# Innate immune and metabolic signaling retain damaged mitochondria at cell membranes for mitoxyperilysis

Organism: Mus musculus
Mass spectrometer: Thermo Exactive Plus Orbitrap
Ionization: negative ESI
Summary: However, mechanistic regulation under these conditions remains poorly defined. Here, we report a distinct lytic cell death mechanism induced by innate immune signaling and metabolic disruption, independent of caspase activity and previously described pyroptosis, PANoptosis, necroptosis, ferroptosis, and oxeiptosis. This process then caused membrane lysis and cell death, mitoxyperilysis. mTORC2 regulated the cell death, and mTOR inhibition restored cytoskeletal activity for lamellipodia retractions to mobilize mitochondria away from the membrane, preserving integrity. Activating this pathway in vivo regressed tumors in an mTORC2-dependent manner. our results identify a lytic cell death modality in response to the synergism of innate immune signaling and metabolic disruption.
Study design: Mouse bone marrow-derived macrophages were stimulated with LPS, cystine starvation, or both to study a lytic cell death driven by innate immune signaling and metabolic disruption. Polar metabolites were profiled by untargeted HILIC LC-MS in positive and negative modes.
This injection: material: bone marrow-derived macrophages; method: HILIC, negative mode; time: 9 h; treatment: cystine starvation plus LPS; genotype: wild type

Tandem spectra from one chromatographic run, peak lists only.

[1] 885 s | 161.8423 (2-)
161.842 → 1000; 162.839 → 51

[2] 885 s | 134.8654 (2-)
134.865 → 1000

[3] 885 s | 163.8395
72.009 → 5; 147.045 → 13; 163.840 → 1000

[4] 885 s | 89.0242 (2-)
59.013 → 18; 71.013 → 22; 87.009 → 19; 89.024 → 1000

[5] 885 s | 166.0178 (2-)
79.957 → 162; 80.965 → 34; 91.633 → 7; 100.040 → 15; 102.056 → 36; 106.981 → 97; 124.007 → 44; 166.018 → 1000

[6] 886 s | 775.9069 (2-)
112.040 → 34; 113.025 → 126; 115.003 → 17; 119.035 → 34; 126.056 → 103; 138.056 → 58; 140.071 → 25; 142.051 → 132; 143.035 → 24; 154.051 → 213; 161.045 → 28; 168.066 → 37; 170.046 → 36; 179.056 → 24; 180.067 → 19; 184.062 → 19; 202.072 → 25; 280.265 → 17; 290.088 → 1000; 291.091 → 27; 536.504 → 111; 860.619 → 26

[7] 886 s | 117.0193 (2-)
59.013 → 37; 71.050 → 13; 73.029 → 1000; 99.009 → 97; 117.019 → 321

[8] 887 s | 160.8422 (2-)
160.842 → 1000

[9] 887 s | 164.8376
164.837 → 1000

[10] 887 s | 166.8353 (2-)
148.973 → 7; 166.835 → 1000

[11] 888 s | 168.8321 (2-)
126.904 → 13; 168.832 → 1000

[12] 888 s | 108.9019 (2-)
52.568 → 7; 53.824 → 8; 56.171 → 9; 57.283 → 8; 57.961 → 8; 58.581 → 8; 59.823 → 7; 64.465 → 8; 70.783 → 8; 81.991 → 8; 92.658 → 9; 93.991 → 8; 97.816 → 9; 102.163 → 11; 108.902 → 1000; 121.260 → 10; 121.310 → 9; 123.829 → 9

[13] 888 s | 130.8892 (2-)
59.013 → 6; 69.034 → 16; 85.066 → 7; 87.045 → 191; 113.024 → 21; 130.889 → 1000

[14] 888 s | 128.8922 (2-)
59.013 → 6; 67.840 → 7; 85.029 → 85; 101.024 → 12; 128.892 → 1000

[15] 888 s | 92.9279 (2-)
92.928 → 1000

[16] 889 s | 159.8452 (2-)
74.024 → 6; 159.845 → 1000

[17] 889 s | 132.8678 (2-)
75.008 → 12; 132.868 → 1000

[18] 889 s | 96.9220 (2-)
96.922 → 1000

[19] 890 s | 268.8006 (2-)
92.928 → 1000; 94.925 → 667; 150.887 → 49; 152.884 → 75

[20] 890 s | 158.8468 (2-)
59.013 → 7; 95.050 → 10; 97.066 → 83; 115.076 → 42; 158.847 → 1000

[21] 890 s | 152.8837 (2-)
92.928 → 515; 94.925 → 1000

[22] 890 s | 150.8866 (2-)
92.928 → 1000

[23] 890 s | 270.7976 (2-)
92.928 → 536; 94.925 → 1000; 96.922 → 172; 150.887 → 11; 152.884 → 76; 154.881 → 36

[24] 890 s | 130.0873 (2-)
51.193 → 6; 55.991 → 6; 58.029 → 17; 58.331 → 7; 68.688 → 6; 79.646 → 7; 79.659 → 6; 86.061 → 51; 87.045 → 11; 88.040 → 151; 90.160 → 7; 92.028 → 7; 104.244 → 8; 105.610 → 6; 108.560 → 6; 111.280 → 7; 112.040 → 30; 130.087 → 1000; 135.560 → 8; 141.138 → 10; 147.611 → 7; 148.618 → 8

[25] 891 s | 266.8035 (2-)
92.928 → 1000; 150.887 → 79

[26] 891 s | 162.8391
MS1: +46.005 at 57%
162.839 → 1000

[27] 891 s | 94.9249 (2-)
94.925 → 1000

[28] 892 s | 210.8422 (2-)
92.928 → 1000; 94.925 → 998; 152.884 → 20

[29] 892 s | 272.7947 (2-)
92.928 → 162; 94.925 → 1000; 96.922 → 500; 152.884 → 37; 154.881 → 77; 156.878 → 13

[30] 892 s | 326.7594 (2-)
92.928 → 1000; 94.925 → 504; 150.887 → 144; 152.884 → 143; 208.845 → 24; 210.842 → 43

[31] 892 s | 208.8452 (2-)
92.928 → 1000; 150.887 → 13

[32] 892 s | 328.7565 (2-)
92.928 → 747; 94.925 → 1000; 96.922 → 117; 150.887 → 72; 152.884 → 215; 154.881 → 70; 210.842 → 44; 212.839 → 27

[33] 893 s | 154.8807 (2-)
94.925 → 1000; 96.922 → 508

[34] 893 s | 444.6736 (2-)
92.928 → 1000; 94.925 → 822; 96.922 → 68; 150.887 → 235; 152.884 → 332; 154.881 → 67; 208.845 → 71; 210.842 → 192; 212.839 → 79; 266.803 → 14; 268.801 → 79; 270.798 → 54

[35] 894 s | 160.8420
92.928 → 9; 160.842 → 1000

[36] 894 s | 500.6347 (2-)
92.928 → 1000; 94.925 → 289; 150.887 → 412; 152.884 → 214; 208.845 → 213; 210.842 → 160; 266.804 → 109; 268.801 → 143

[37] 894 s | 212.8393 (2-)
92.928 → 248; 94.925 → 1000; 96.922 → 260

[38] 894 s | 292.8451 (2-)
92.928 → 1000; 94.925 → 967; 116.973 → 12; 150.887 → 21; 152.884 → 74

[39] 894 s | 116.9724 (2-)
59.013 → 1000; 60.222 → 21; 67.630 → 21; 72.051 → 22; 72.655 → 23; 73.029 → 861; 77.759 → 22; 79.309 → 25; 82.441 → 24; 91.308 → 22; 98.072 → 25; 99.009 → 101; 100.253 → 20; 104.255 → 21; 108.297 → 25; 116.973 → 102; 125.010 → 22; 126.373 → 23; 127.289 → 24; 127.865 → 22

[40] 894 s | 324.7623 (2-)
92.928 → 1000; 150.887 → 202; 208.845 → 42

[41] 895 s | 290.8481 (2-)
92.928 → 1000; 150.887 → 47

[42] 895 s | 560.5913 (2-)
91.634 → 11; 92.928 → 1000; 94.925 → 573; 96.922 → 38; 150.887 → 357; 152.884 → 362; 154.881 → 54; 208.845 → 230; 210.842 → 381; 212.839 → 91; 266.804 → 226; 268.801 → 556; 270.798 → 220; 326.760 → 11; 547.350 → 13

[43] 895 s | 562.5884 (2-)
92.928 → 954; 94.925 → 1000; 96.922 → 148; 150.887 → 293; 152.884 → 510; 154.881 → 183; 208.845 → 164; 210.842 → 467; 212.839 → 296; 214.836 → 27; 266.804 → 114; 268.801 → 529; 270.798 → 563; 272.795 → 114; 328.758 → 13; 570.381 → 14; 576.571 → 12

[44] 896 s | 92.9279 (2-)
92.928 → 1000

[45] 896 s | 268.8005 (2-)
92.928 → 1000; 94.925 → 657; 150.887 → 50; 152.884 → 79

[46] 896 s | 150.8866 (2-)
92.928 → 1000

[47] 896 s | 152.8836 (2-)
92.928 → 532; 94.925 → 1000

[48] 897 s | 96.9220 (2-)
96.922 → 1000

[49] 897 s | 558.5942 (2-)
92.928 → 1000; 94.925 → 268; 150.887 → 390; 152.884 → 164; 208.845 → 327; 210.842 → 217; 266.804 → 390; 268.801 → 400; 326.760 → 13

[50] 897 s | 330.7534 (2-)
92.928 → 344; 94.925 → 1000; 96.922 → 357; 150.887 → 14; 152.884 → 155; 154.881 → 160; 156.878 → 19; 210.842 → 15; 212.840 → 42; 214.836 → 15

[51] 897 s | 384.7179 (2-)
92.928 → 1000; 94.925 → 387; 150.887 → 216; 152.884 → 162; 208.845 → 46; 210.842 → 48

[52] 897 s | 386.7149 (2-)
92.928 → 1000; 94.925 → 986; 96.922 → 103; 150.887 → 157; 152.884 → 335; 154.881 → 81; 208.845 → 16; 210.842 → 84; 212.840 → 48; 270.798 → 12

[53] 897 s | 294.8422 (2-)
92.928 → 264; 94.925 → 1000; 96.922 → 256; 152.884 → 41; 154.881 → 30

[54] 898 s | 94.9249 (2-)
94.925 → 1000

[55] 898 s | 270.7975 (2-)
92.928 → 526; 94.925 → 1000; 96.922 → 160; 150.887 → 13; 152.884 → 70; 154.881 → 42

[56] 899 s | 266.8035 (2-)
92.928 → 1000; 150.887 → 78

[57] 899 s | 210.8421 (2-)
92.928 → 966; 94.925 → 1000; 152.884 → 19

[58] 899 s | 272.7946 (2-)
92.928 → 164; 94.925 → 1000; 96.922 → 509; 152.884 → 36; 154.881 → 79; 156.878 → 14

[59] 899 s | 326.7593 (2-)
92.928 → 1000; 94.925 → 497; 150.887 → 146; 152.884 → 139; 208.845 → 17; 210.842 → 42

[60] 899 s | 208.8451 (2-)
92.928 → 1000; 150.887 → 13

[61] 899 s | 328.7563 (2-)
92.928 → 740; 94.925 → 1000; 96.922 → 120; 150.887 → 70; 152.884 → 203; 154.881 → 67; 210.842 → 36; 212.840 → 22

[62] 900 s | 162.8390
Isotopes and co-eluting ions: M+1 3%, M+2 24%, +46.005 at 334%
94.925 → 7; 162.839 → 1000

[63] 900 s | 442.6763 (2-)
92.928 → 1000; 94.925 → 333; 150.887 → 290; 152.884 → 175; 208.845 → 127; 210.842 → 113; 266.804 → 37; 268.801 → 61
